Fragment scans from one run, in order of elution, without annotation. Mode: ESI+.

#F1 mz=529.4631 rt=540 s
strong (>30%): 529.4628
medium (5-30%): 235.1689 487.4557 219.1739
weak (<5%): 259.1729 161.0982 203.1087 233.1929 165.0565 175.1117

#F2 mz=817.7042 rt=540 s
strong (>30%): 817.6948 561.4532
medium (5-30%): 535.4379 589.4819 521.4560 549.4879 617.5148
weak (<5%): 523.4794 563.4541 563.4727

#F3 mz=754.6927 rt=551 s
strong (>30%): 754.6840 88.1125
medium (5-30%): 523.4741 495.4361 577.5186 407.3284 523.4446 551.5014 719.6196
weak (<5%): 481.3911

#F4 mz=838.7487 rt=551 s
strong (>30%): 523.4723 838.7443 547.4724 551.5048
medium (5-30%): 821.7124 565.4708 575.5043 549.4866 564.4684 803.7080

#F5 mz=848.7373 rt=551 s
strong (>30%): 848.7360 831.7094 549.4531 575.4679
medium (5-30%): 589.4875 577.5110 547.4489 561.4599 535.4752 603.4951

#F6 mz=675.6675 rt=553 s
strong (>30%): 640.6287 360.3523
medium (5-30%): 675.6669
weak (<5%): 658.6379

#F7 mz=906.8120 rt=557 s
strong (>30%): 633.5078 605.4777 579.5375 889.7557
medium (5-30%): 871.7414 293.2107 577.5169 88.1128 607.5012
weak (<5%): 589.4937

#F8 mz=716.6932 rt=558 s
strong (>30%): 716.6903
medium (5-30%): 59.0627
weak (<5%): 601.5145 601.5394 620.5559 616.1932

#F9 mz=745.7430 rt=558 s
strong (>30%): 745.7401 88.1128
medium (5-30%): 604.5461 685.6262
weak (<5%): 603.5200 680.6384 184.0749 630.5620 603.5078 600.4985

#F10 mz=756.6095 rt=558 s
strong (>30%): 756.6055 696.5838
medium (5-30%): 337.2413
weak (<5%): 397.2895 184.0709 398.3094 696.5281 338.2528

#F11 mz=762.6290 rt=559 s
strong (>30%): 465.3946 680.6179 545.4550 519.4396 491.4120 601.5223 573.4869 463.3791
medium (5-30%): 745.6278 547.4718

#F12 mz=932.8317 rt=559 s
strong (>30%): 932.8190
medium (5-30%): 631.4917 633.5059 605.5436 915.7681 88.1124
weak (<5%): 293.2090 659.5208 897.7589 929.8452

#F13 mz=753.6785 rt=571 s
strong (>30%): 753.6713 680.5702 736.6263 624.5114
medium (5-30%): 623.5056 354.2146 59.0620
weak (<5%): 521.4528 297.1407 679.5577

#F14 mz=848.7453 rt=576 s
strong (>30%): 848.7568 592.5015
medium (5-30%): 102.1283 591.5016 552.5029
weak (<5%): 551.4998 100.1135 575.5176 620.5316 563.4675

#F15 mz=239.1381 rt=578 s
strong (>30%): 239.1409 197.0997
medium (5-30%): 110.0311 105.0323 127.0514 84.0841 163.0738 128.0325 127.0872 112.0381

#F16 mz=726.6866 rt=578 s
strong (>30%): 453.3926 509.4561 467.4058 481.4230 537.4875 523.4724
medium (5-30%): 495.4404 439.3809 551.5004 565.5173

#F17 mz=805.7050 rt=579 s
strong (>30%): 805.7054
medium (5-30%): 59.0626 414.2715 787.6641 415.2835
weak (<5%): 577.5306

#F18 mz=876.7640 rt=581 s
strong (>30%): 876.7663 603.4985 577.5040
medium (5-30%): 859.7230 617.5093 577.4743 591.5036 563.5000 859.7550 575.4785

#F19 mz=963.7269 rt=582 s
strong (>30%): 963.7324
medium (5-30%): 655.4886 291.2321
weak (<5%): 347.2589 946.7850 928.7896 895.7306 88.1118 903.5815 928.8270

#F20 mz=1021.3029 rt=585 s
strong (>30%): 1021.3124
weak (<5%): 679.4927 639.4836 1012.7211 59.0626 821.6607

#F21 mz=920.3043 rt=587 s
strong (>30%): 920.3143 601.5233 885.7865 605.5460 620.5347 603.5312
medium (5-30%): 619.5320 575.5013 577.5276 903.7917

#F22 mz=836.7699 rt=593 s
strong (>30%): 836.7604
medium (5-30%): 88.1134 577.5143 551.5052
weak (<5%): 549.4907 605.5599 579.5345 605.5413 834.1240 563.4527

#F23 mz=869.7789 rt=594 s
strong (>30%): 574.4900 852.7158 596.4785 573.4879 572.4761 548.4717
medium (5-30%): 595.4738 598.4929 576.5047 570.4619

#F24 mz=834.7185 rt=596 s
strong (>30%): 817.6877 561.4545 523.4778 589.4872
medium (5-30%): 277.2178 561.4746 551.4937 59.0626 799.6577 617.5015

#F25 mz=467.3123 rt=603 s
strong (>30%): 467.3171 197.0802
medium (5-30%): 435.3017 215.1785 149.1311 449.3135 449.3659 237.1151 233.1114
weak (<5%): 195.1031

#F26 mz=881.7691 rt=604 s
strong (>30%): 864.6948 197.0809 799.6765
medium (5-30%): 198.0841 875.7114 846.6864 237.1153 203.1783 149.1323 263.1289

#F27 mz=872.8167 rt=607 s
strong (>30%): 855.7366 599.4988 575.4984 577.5120 598.4932 576.5079 574.4894 573.4849
medium (5-30%): 550.4874 551.4939

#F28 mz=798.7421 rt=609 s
strong (>30%): 798.7423
medium (5-30%): 525.4760 524.4732 498.4502 523.4658 552.5002 497.4503 580.5223 496.4416 391.2881

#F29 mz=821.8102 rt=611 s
strong (>30%): 548.4753 524.4749 576.5070 523.4720 547.4724 575.5036 522.4597 604.5387
medium (5-30%): 521.4569 520.4458

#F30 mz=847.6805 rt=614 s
strong (>30%): 574.4922 550.4919 573.4887 548.4773 602.5245 576.5083 549.4893 552.5081 830.7336 547.4738

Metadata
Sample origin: Homo sapiens
Sample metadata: material: plasma
Dataset: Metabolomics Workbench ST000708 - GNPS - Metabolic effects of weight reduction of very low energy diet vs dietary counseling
